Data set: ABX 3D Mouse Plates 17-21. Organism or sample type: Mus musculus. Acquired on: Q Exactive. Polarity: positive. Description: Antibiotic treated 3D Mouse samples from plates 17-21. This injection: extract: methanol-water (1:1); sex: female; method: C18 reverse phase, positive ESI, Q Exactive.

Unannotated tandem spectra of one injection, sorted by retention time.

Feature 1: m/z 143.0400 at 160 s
59.931:26
60.958:32
60.987:51
78.997:84
84.960:327
97.008:210
102.013:107
102.970:39
118.968:117
120.024:999
120.965:52
143.039:19

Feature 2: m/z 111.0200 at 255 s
55.055:21
55.935:119
56.965:10
68.963:42
69.934:222
70.942:228
70.958:693
71.929:12
72.937:15
77.999:70
78.999:50
87.004:289
88.004:999
88.952:77
88.968:206
89.002:183
90.948:14
93.070:11
96.009:36
97.010:380
98.007:71
106.979:11

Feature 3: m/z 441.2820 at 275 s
96.018:54
97.026:53
169.048:108
187.846:23
188.030:35
255.119:29
269.134:43
323.147:130
324.144:29
353.156:95
367.175:29
441.284:999

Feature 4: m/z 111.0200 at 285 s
55.019:13
55.055:39
55.935:67
67.055:12
68.963:15
69.934:205
70.942:323
70.958:620
72.938:20
77.999:121
83.050:17
87.004:670
88.004:999
88.952:117
88.968:189
89.002:178
90.948:18
93.070:12
96.010:52
97.010:384
98.008:57
106.963:13

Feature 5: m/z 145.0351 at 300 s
60.987:16
62.929:110
78.997:32
84.960:42
97.008:79
103.955:63
104.009:40
117.070:19
120.024:12
120.965:52
121.966:483
122.019:999
122.964:22
123.023:14
145.035:27

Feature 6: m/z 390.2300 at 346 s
52.067:107
108.885:116
144.945:109
320.657:144
390.231:999

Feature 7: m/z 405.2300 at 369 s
103.026:73
131.040:73
164.082:110
191.104:151
249.112:85
317.135:999

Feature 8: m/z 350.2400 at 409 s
194.230:52
219.746:49
350.239:999

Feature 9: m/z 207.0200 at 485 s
84.946:12
84.960:26
102.957:12
113.964:15
115.964:999
116.973:55
133.975:242
138.980:13
142.975:19
156.991:34
165.991:52
184.001:101

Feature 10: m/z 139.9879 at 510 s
56.943:12
57.935:195
72.937:23
74.097:52
90.948:10
98.961:94
113.964:13
116.972:999
117.976:11
139.988:39

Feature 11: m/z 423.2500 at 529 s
116.972:413
116.985:354
131.000:326
140.001:116
143.000:120
145.016:269
157.016:127
158.995:396
173.011:422
174.990:759
177.006:501
181.052:97
185.011:176
187.026:163
189.006:864
191.022:172
195.068:121
203.021:342
333.130:328
341.198:571
359.210:999
377.222:539

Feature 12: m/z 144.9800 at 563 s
62.929:218
103.956:125
120.965:15
121.966:999
131.962:12
144.982:39

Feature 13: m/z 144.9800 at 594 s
62.929:190
103.956:121
121.966:999
131.962:10
144.983:29

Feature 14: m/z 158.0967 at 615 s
90.977:381
102.092:52
117.959:68
123.144:43
158.097:999

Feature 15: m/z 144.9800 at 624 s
62.929:216
103.956:111
120.965:14
121.966:999
122.970:12
131.962:14
144.982:42

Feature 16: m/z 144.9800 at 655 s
62.929:219
103.956:117
121.966:999
122.970:12
144.982:48

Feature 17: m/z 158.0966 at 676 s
90.977:476
117.959:100
131.040:67
148.039:51
158.097:999

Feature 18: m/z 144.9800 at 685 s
62.929:190
103.956:122
121.966:999
122.970:16
131.962:13
144.982:38

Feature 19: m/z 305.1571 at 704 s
54.958:45
63.957:50
90.977:105
91.054:86
93.128:55
236.138:64
305.157:999
